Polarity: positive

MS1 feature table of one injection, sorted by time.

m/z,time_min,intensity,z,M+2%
483.257,14.27,2.7e1,-,-
384.186,14.27,2.3e1,-,-
468.439,14.27,2.1e1,-,-
165.982,14.27,1.4e1,-,-
580.571,14.28,2.0e1,-,-
552.521,14.28,1.7e1,-,-
464.406,14.28,1.6e1,-,-
138.972,14.28,1.6e1,-,-
448.247,14.29,7.8e1,-,-
243.876,14.29,3.9e1,-,-
633.404,14.29,3.1e1,-,-
337.268,14.29,2.2e1,-,-
241.880,14.29,1.9e1,-,-
313.253,14.29,1.8e1,-,-
158.956,14.30,1.6e1,-,-
139.985,14.31,7.4e1,-,-
487.349,14.31,3.6e1,-,-
478.427,14.31,2.0e1,-,-
578.180,14.31,1.8e1,-,-
143.062,14.32,1.4e1,-,-
588.533,14.32,1.4e1,-,-
270.590,14.32,1.4e1,-,-
526.410,14.33,1.8e1,-,-
506.451,14.34,2.2e1,-,-
480.435,14.34,2.1e1,-,-
466.420,14.35,3.4e1,-,-
138.974,14.35,1.6e1,-,-
552.528,14.36,2.4e1,-,-
154.962,14.36,1.4e1,-,-
457.218,14.36,1.4e1,-,-
466.255,14.37,7.3e1,-,-
140.994,14.37,5.1e1,-,-
311.248,14.38,7.5e1,-,-
184.981,14.38,6.6e1,-,-
540.173,14.38,2.9e1,-,-
290.604,14.38,2.2e1,-,-
536.495,14.38,1.4e1,-,-
522.486,14.38,1.4e1,-,-
539.178,14.39,8.2e1,-,-
518.455,14.39,2.4e1,-,-
566.555,14.39,1.8e1,-,-
592.559,14.39,1.7e1,-,-
562.530,14.39,1.4e1,-,-
271.090,14.41,3.5e1,-,-
337.273,14.41,1.4e1,-,-
487.349,14.42,2.6e1,-,-
464.413,14.42,1.7e1,-,-
143.956,14.43,6.9e1,-,-
140.990,14.43,4.6e1,-,-
443.332,14.43,3.0e1,-,-
145.952,14.43,2.8e1,-,-
483.262,14.43,2.7e1,-,-
609.153,14.43,1.4e1,-,-
223.979,14.44,3.4e1,-,-
399.297,14.45,4.2e1,-,-
101.067,14.45,2.2e1,-,-
158.963,14.45,1.5e1,-,-
564.538,14.46,2.3e1,-,-
620.593,14.46,2.3e1,-,-
548.508,14.46,1.9e1,-,-
302.969,14.47,2.6e1,-,-
580.556,14.47,2.4e1,-,-
542.178,14.47,2.1e1,-,-
478.419,14.47,2.0e1,-,-
182.958,14.48,4.4e1,-,-
165.981,14.48,2.1e1,-,-
417.238,14.48,1.6e1,-,-
577.522,14.48,1.4e1,-,-
480.431,14.49,3.1e1,-,-
271.090,14.49,2.9e1,-,-
378.328,14.49,1.5e1,-,-
270.588,14.49,1.5e1,-,-
467.261,14.49,4.5e1,-,-
337.261,14.49,1.5e1,-,-
550.526,14.50,2.1e1,-,-
618.587,14.50,1.9e1,-,-
490.423,14.51,1.9e1,-,-
576.518,14.51,1.9e1,-,-
243.881,14.52,4.7e1,-,-
449.250,14.52,4.6e1,-,-
302.973,14.52,3.7e1,-,-
284.906,14.52,2.0e1,-,-
526.515,14.52,1.9e1,-,-
574.516,14.52,1.4e1,-,-
223.983,14.53,2.7e1,-,-
145.948,14.53,2.3e1,-,-
504.440,14.53,1.8e1,-,-
338.339,14.53,1.7e1,-,-
506.241,14.54,5.4e1,-,-
508.261,14.54,3.6e1,-,-
140.991,14.54,4.3e1,-,-
494.457,14.54,3.1e1,-,-
540.182,14.54,3.0e1,-,-
522.492,14.54,2.3e1,1,-
291.607,14.54,1.5e1,-,-
158.961,14.54,1.4e1,-,-
270.085,14.55,4.7e1,-,-
552.529,14.55,2.4e1,-,-
618.573,14.55,1.5e1,-,-
492.444,14.56,2.8e1,-,-
112.516,14.56,2.7e1,-,-
536.497,14.56,2.1e1,-,-
548.496,14.57,3.0e1,-,-
510.490,14.57,2.6e1,-,-
144.980,14.60,1.7e1,-,-
466.255,14.60,5.5e1,-,-
141.975,14.60,4.1e1,-,-
466.425,14.60,2.7e1,-,-
478.437,14.60,2.3e1,-,-
560.502,14.60,2.0e1,-,-
448.240,14.61,7.1e1,-,-
184.978,14.61,5.4e1,-,-
142.984,14.61,1.9e1,-,-
304.965,14.61,1.7e1,-,-
642.573,14.61,1.4e1,-,-
311.249,14.62,7.0e1,-,-
580.554,14.62,2.6e1,-,-
543.185,14.62,2.5e1,-,-
596.593,14.62,1.9e1,-,-
284.911,14.62,1.7e1,-,-
546.473,14.62,1.4e1,-,-
483.259,14.63,2.2e1,-,-
454.437,14.63,2.2e1,-,-
687.109,14.63,1.5e1,-,-
257.260,14.64,4.5e1,-,-
143.955,14.65,6.2e1,-,-
449.255,14.65,3.5e1,-,-
223.983,14.65,2.9e1,-,-
504.436,14.65,2.9e1,-,-
610.614,14.65,1.9e1,-,-
574.523,14.65,1.7e1,-,-
541.184,14.65,7.1e1,-,-
186.976,14.65,3.1e1,-,-
536.500,14.65,2.7e1,-,-
145.950,14.65,2.6e1,-,-
452.396,14.65,2.2e1,-,-
616.580,14.65,1.8e1,-,-
552.536,14.66,4.2e1,-,-
492.448,14.66,3.7e1,-,-
636.268,14.66,3.7e1,-,-
367.613,14.66,3.2e1,-,-
592.566,14.66,3.0e1,-,-
548.504,14.66,2.8e1,-,-
468.444,14.66,2.8e1,-,-
566.542,14.66,2.6e1,-,-
113.015,14.66,2.4e1,-,-
540.183,14.66,2.3e1,-,-
138.971,14.66,2.0e1,-,-
388.128,14.67,3.1e1,-,-
518.448,14.67,2.5e1,-,-
682.347,14.67,2.2e1,-,-
355.281,14.67,1.4e1,-,-
529.378,14.68,1.5e1,-,-
589.416,14.68,1.4e1,-,-
184.982,14.69,5.8e1,-,-
780.237,14.69,2.0e1,-,-
312.255,14.69,1.5e1,-,-
290.605,14.69,1.4e1,-,-
389.130,14.69,1.4e1,-,-
558.497,14.69,1.4e1,-,-
508.475,14.70,3.8e1,-,-
482.460,14.70,3.2e1,-,-
608.594,14.70,2.9e1,-,-
538.513,14.70,2.5e1,-,-
658.615,14.70,1.9e1,-,-
609.172,14.70,1.5e1,-,-
614.531,14.70,1.5e1,-,-
604.557,14.71,3.1e1,-,-
560.492,14.71,2.3e1,-,-
543.195,14.71,2.2e1,-,-
644.591,14.71,1.8e1,-,-
141.977,14.71,4.4e1,-,-
157.083,14.71,2.7e1,-,-
165.988,14.71,1.7e1,-,-
541.189,14.72,8.1e1,-,-
522.483,14.72,2.9e1,-,-
532.472,14.72,2.7e1,-,-
544.468,14.72,1.8e1,-,-
241.878,14.72,1.6e1,-,-
506.241,14.73,6.4e1,-,-
314.272,14.73,4.1e1,-,-
482.454,14.73,3.4e1,-,-
485.259,14.73,3.3e1,-,-
524.499,14.73,3.0e1,-,-
550.520,14.74,2.9e1,-,-
538.521,14.74,2.8e1,-,-
518.467,14.74,2.6e1,-,-
101.066,14.74,2.3e1,-,-
602.538,14.74,1.8e1,-,-
553.539,14.74,1.5e1,-,-
304.959,14.74,1.5e1,-,-
593.560,14.74,1.4e1,-,-
466.254,14.75,4.1e1,-,-
302.974,14.75,3.0e1,-,-
484.468,14.75,2.8e1,-,-
483.251,14.75,1.4e1,-,-
576.522,14.76,3.7e1,-,-
564.538,14.76,3.2e1,-,-
552.525,14.76,3.1e1,-,-
639.114,14.76,1.9e1,-,-
541.182,14.76,6.0e1,-,-
566.549,14.76,4.5e1,-,-
578.546,14.76,3.4e1,-,-
546.473,14.76,2.4e1,-,-
731.419,14.77,3.7e1,-,-
562.512,14.77,3.2e1,-,-
574.514,14.77,2.1e1,-,-
478.432,14.77,1.9e1,-,-
140.990,14.78,4.1e1,-,-
592.568,14.78,3.4e1,-,-
608.583,14.78,3.3e1,-,-
632.588,14.78,3.0e1,-,-
484.479,14.78,2.4e1,-,-
678.673,14.78,1.4e1,-,-
184.978,14.79,7.0e1,-,-
496.477,14.79,3.5e1,-,-
602.542,14.79,3.1e1,-,-
142.987,14.79,1.9e1,-,-
498.496,14.79,1.8e1,-,-
558.484,14.79,1.7e1,-,-
579.541,14.79,1.7e1,-,-
539.182,14.80,5.5e1,-,-
480.431,14.80,4.3e1,-,-
494.459,14.80,4.3e1,-,-
271.089,14.80,2.1e1,-,-
605.575,14.81,1.6e1,-,-
481.446,14.81,1.6e1,-,-
583.575,14.81,1.4e1,-,-
506.245,14.82,4.3e1,-,-
549.490,14.82,1.9e1,-,-
533.481,14.82,1.6e1,-,-
182.958,14.82,5.1e1,-,-
520.475,14.82,3.8e1,-,-
576.534,14.82,3.7e1,-,-
532.466,14.82,3.1e1,-,-
544.460,14.82,2.0e1,-,-
637.633,14.82,1.9e1,-,-
186.976,14.83,4.1e1,-,-
454.428,14.83,2.7e1,-,-
284.904,14.83,2.3e1,-,-
115.959,14.83,2.2e1,-,-
609.588,14.83,1.6e1,-,-
642.562,14.83,1.5e1,-,-
594.563,14.84,2.7e1,-,-
245.877,14.84,2.7e1,-,-
560.515,14.84,2.4e1,-,-
516.435,14.84,1.8e1,-,-
596.574,14.85,2.5e1,-,-
138.970,14.85,1.9e1,-,-
672.620,14.85,1.9e1,-,-
623.604,14.85,1.5e1,-,-
564.535,14.86,4.1e1,-,-
606.573,14.86,3.5e1,-,-
580.561,14.86,3.4e1,-,-
468.444,14.86,3.1e1,-,-
608.602,14.86,3.0e1,-,-
543.196,14.86,2.7e1,-,-
521.468,14.86,2.6e1,-,-
478.423,14.86,2.2e1,-,-
265.246,14.86,2.0e1,-,-
533.474,14.86,1.5e1,-,-
496.481,14.87,5.1e1,-,-
664.652,14.87,2.1e1,-,-
527.215,14.87,1.9e1,-,-
110.018,14.87,1.4e1,-,-
562.515,14.87,4.2e1,-,-
588.528,14.87,3.4e1,-,-
561.502,14.87,2.0e1,-,-
577.531,14.87,1.9e1,-,-
284.274,14.87,1.7e1,-,-
569.578,14.88,1.4e1,-,-
536.499,14.89,4.9e1,-,-
580.569,14.89,4.2e1,-,-
604.563,14.89,4.1e1,-,-
622.613,14.89,3.4e1,-,-
590.536,14.89,3.1e1,-,-
467.260,14.89,2.5e1,-,-
223.986,14.90,3.3e1,-,-
540.529,14.90,3.1e1,-,-
494.463,14.91,5.7e1,-,-
638.638,14.91,2.3e1,-,-
652.645,14.91,2.0e1,-,-
525.503,14.91,1.9e1,-,-
535.505,14.91,1.8e1,-,-
499.488,14.91,1.7e1,-,-
243.879,14.92,7.2e1,-,-
568.558,14.92,3.8e1,-,-
656.590,14.92,2.1e1,-,-
509.257,14.92,1.5e1,-,-
566.550,14.93,4.5e1,1,-
466.425,14.93,2.8e1,-,-
579.552,14.93,2.0e1,-,-
457.344,14.93,2.0e1,-,-
547.505,14.93,1.7e1,-,-
101.007,14.93,1.6e1,-,-
556.569,14.93,1.5e1,-,-
534.480,14.93,3.9e1,-,-
644.586,14.93,2.6e1,-,-
165.986,14.93,2.4e1,-,-
449.254,14.93,2.3e1,-,-
311.255,14.93,2.1e1,-,-
143.066,14.93,1.7e1,-,-
538.522,14.94,4.6e1,-,-
634.617,14.94,3.7e1,-,-
630.583,14.94,3.4e1,-,-
145.953,14.94,3.2e1,-,-
518.457,14.94,2.8e1,-,-
582.572,14.94,2.8e1,-,-
241.881,14.94,2.5e1,-,-
530.461,14.94,2.3e1,-,-
526.504,14.95,3.5e1,-,-
507.452,14.95,1.7e1,-,-
110.013,14.95,1.7e1,-,-
631.572,14.95,1.5e1,-,-
566.542,14.96,4.5e1,-,-
482.462,14.96,3.8e1,-,-
483.461,14.96,2.0e1,-,-
650.628,14.97,3.7e1,-,-
466.425,14.97,2.8e1,-,-
544.468,14.97,2.6e1,-,-
593.560,14.97,2.0e1,-,-
311.243,14.97,1.6e1,-,-
555.546,14.97,1.4e1,-,-
606.577,14.98,4.5e1,-,-
578.548,14.98,3.9e1,-,-
498.485,14.98,3.1e1,-,-
468.445,14.98,2.9e1,-,-
595.580,14.98,2.6e1,-,-
413.264,14.98,2.3e1,-,-
576.524,14.98,4.6e1,-,-
113.959,14.98,1.4e1,-,-
620.602,14.99,4.3e1,-,-
616.568,14.99,3.9e1,-,-
284.910,14.99,2.8e1,-,-
542.199,14.99,2.1e1,-,-
594.572,15.00,4.9e1,-,-
590.540,15.00,3.8e1,-,-
469.435,15.00,1.5e1,-,-
354.328,15.01,6.1e1,-,-
510.487,15.01,5.3e1,-,-
484.480,15.01,3.1e1,-,-
263.225,15.01,2.2e1,-,-
507.460,15.01,2.0e1,-,-
243.875,15.02,6.5e1,-,-
618.584,15.02,4.2e1,-,-
336.318,15.02,3.2e1,-,-
547.491,15.02,2.4e1,-,-
182.960,15.03,5.9e1,-,-
157.079,15.03,3.7e1,-,-
648.625,15.03,3.3e1,-,-
492.443,15.03,3.2e1,-,-
496.471,15.04,6.1e1,-,-
522.489,15.04,5.5e1,1,-
562.524,15.04,5.2e1,-,-
115.961,15.04,4.6e1,-,-
580.571,15.04,4.3e1,-,-
546.490,15.04,4.1e1,-,-
637.637,15.04,2.0e1,-,-
553.531,15.04,1.8e1,-,-
137.962,15.04,1.6e1,-,-
482.458,15.04,4.7e1,-,-
602.544,15.04,3.7e1,-,-
539.523,15.04,2.6e1,-,-
186.974,15.05,5.3e1,-,-
623.609,15.05,2.3e1,-,-
110.016,15.05,2.3e1,-,-
651.620,15.05,1.8e1,-,-
469.453,15.05,1.4e1,-,-
604.563,15.06,4.4e1,-,-
541.182,15.06,4.4e1,-,-
223.981,15.06,3.9e1,-,-
506.461,15.06,3.8e1,-,-
498.479,15.06,3.8e1,-,-
144.979,15.06,3.7e1,-,-
495.452,15.06,1.7e1,-,-
718.687,15.06,1.6e1,-,-
684.635,15.06,1.5e1,-,-
508.476,15.07,5.8e1,-,-
504.444,15.07,2.1e1,-,-
143.062,15.07,1.8e1,-,-
543.187,15.08,2.2e1,-,-
182.958,15.09,7.1e1,-,-
522.483,15.09,6.4e1,-,-
548.498,15.09,5.2e1,-,-
546.482,15.09,4.5e1,-,-
518.456,15.09,3.2e1,-,-
575.514,15.09,2.7e1,-,-
509.492,15.09,2.4e1,-,-
308.287,15.09,6.3e1,-,-
145.953,15.09,5.9e1,-,-
521.472,15.09,2.6e1,-,-
535.476,15.09,2.3e1,-,-
114.013,15.09,2.1e1,-,-
453.782,15.09,1.9e1,-,-
604.576,15.10,4.3e1,-,-
582.566,15.10,3.7e1,-,-
586.516,15.10,3.3e1,-,-
146.977,15.10,2.8e1,-,-
309.291,15.10,2.5e1,-,-
690.670,15.10,2.1e1,-,-
